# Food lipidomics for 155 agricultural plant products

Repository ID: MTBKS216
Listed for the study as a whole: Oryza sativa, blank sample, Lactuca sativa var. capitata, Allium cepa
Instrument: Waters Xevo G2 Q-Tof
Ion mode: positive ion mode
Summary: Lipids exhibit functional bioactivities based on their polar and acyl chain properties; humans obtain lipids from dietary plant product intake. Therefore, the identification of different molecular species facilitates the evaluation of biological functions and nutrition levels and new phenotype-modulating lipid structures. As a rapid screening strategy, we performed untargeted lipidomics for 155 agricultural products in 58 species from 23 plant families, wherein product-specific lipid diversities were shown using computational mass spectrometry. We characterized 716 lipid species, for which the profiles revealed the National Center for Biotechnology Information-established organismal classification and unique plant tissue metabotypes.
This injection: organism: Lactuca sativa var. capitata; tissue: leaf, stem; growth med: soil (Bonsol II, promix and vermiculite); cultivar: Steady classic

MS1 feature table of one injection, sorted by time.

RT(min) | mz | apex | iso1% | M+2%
13.46 | 167.0112 | 3.5e2 | - | -
13.47 | 190.9602 | 6.6e2 | - | -
13.47 | 169.1281 | 3.0e2 | - | -
13.48 | 197.0003 | 4.4e2 | - | -
13.49 | 103.9556 | 5.9e2 | - | -
13.50 | 170.1308 | 5.9e2 | - | -
13.54 | 170.1271 | 4.0e2 | - | -
13.54 | 118.0845 | 3.6e2 | - | -
13.54 | 155.9757 | 3.1e2 | - | -
13.55 | 149.9313 | 9.6e2 | - | -
13.58 | 118.0856 | 3.4e2 | - | -
13.60 | 103.9570 | 4.7e2 | - | -
13.63 | 103.9557 | 3.5e2 | - | -
13.65 | 190.9579 | 6.8e2 | - | -
13.65 | 170.1297 | 4.3e2 | - | -
13.66 | 190.9531 | 6.9e2 | - | -
13.69 | 118.0867 | 4.3e2 | - | -
13.71 | 171.1434 | 4.4e2 | - | -
13.73 | 170.1261 | 4.7e2 | - | -
13.73 | 129.1023 | 3.0e2 | - | -
13.74 | 146.9785 | 9.8e2 | - | -
13.74 | 103.9540 | 3.4e2 | - | -
13.75 | 197.0000 | 6.8e2 | - | -
13.75 | 145.9840 | 4.3e2 | - | -
13.76 | 171.1495 | 3.5e2 | - | -
13.77 | 170.1316 | 3.6e2 | - | -
13.84 | 103.9561 | 5.7e2 | - | -
13.84 | 118.0841 | 4.4e2 | - | -
13.84 | 171.1490 | 3.2e2 | - | -
13.86 | 188.9554 | 8.2e2 | - | -
13.89 | 149.9271 | 4.2e2 | - | -
13.92 | 103.9542 | 3.2e2 | - | -
13.92 | 118.0893 | 4.1e2 | - | -
13.93 | 149.9295 | 9.2e2 | - | -
13.95 | 190.9581 | 9.2e2 | - | -
13.97 | 188.9575 | 8.1e2 | - | -
13.98 | 171.1478 | 4.7e2 | - | -
13.99 | 147.9315 | 1.2e3 | - | -
13.99 | 190.9546 | 6.9e2 | - | -
14.00 | 196.9957 | 4.7e2 | - | -
14.00 | 155.9736 | 3.1e2 | - | -
14.00 | 118.0842 | 3.0e2 | - | -
14.01 | 129.0995 | 3.8e2 | - | -
14.01 | 188.9594 | 5.4e2 | - | -
14.03 | 170.1285 | 3.9e2 | - | -
14.06 | 170.1315 | 5.5e2 | - | -
14.07 | 196.9984 | 3.3e2 | - | -
14.07 | 103.9542 | 3.0e2 | - | -
14.08 | 199.1668 | 3.3e2 | - | -
14.10 | 188.9577 | 6.2e2 | - | -
14.10 | 190.9554 | 8.8e2 | - | -
14.13 | 197.0019 | 3.2e2 | - | -
14.14 | 149.9334 | 6.7e2 | - | -
14.14 | 146.9789 | 1.2e3 | - | -
14.14 | 129.1024 | 3.0e2 | - | -
14.15 | 170.1293 | 6.5e2 | - | -
14.16 | 171.1461 | 4.0e2 | - | -
14.19 | 188.9573 | 8.2e2 | - | -
14.20 | 149.9304 | 6.8e2 | - | -
14.20 | 118.0852 | 3.2e2 | - | -
14.21 | 149.9331 | 7.0e2 | - | -
14.21 | 118.0876 | 3.4e2 | - | -
14.22 | 207.1609 | 3.3e2 | - | -
14.23 | 149.0258 | 3.5e2 | - | -
14.23 | 241.2008 | 3.4e2 | - | -
14.23 | 146.9808 | 9.0e2 | - | -
14.24 | 146.9835 | 9.0e2 | - | -
14.25 | 190.9636 | 4.2e2 | - | -
14.27 | 188.9590 | 6.2e2 | - | -
14.27 | 103.9554 | 3.4e2 | - | -
14.27 | 139.0443 | 3.3e2 | - | -
14.30 | 190.9651 | 7.3e2 | - | -
14.32 | 149.0213 | 4.5e2 | - | -
14.32 | 139.0410 | 3.6e2 | - | -
14.33 | 170.1275 | 6.1e2 | - | -
14.34 | 188.9586 | 6.3e2 | - | -
14.36 | 146.9815 | 5.8e2 | - | -
14.38 | 190.9574 | 1.0e3 | - | -
14.38 | 105.9528 | 6.7e2 | - | -
14.40 | 146.9778 | 6.8e2 | - | -
14.40 | 171.1399 | 3.6e2 | - | -
14.43 | 207.1619 | 3.9e2 | - | -
14.44 | 171.1490 | 6.0e2 | - | -
14.45 | 170.1292 | 4.3e2 | - | -
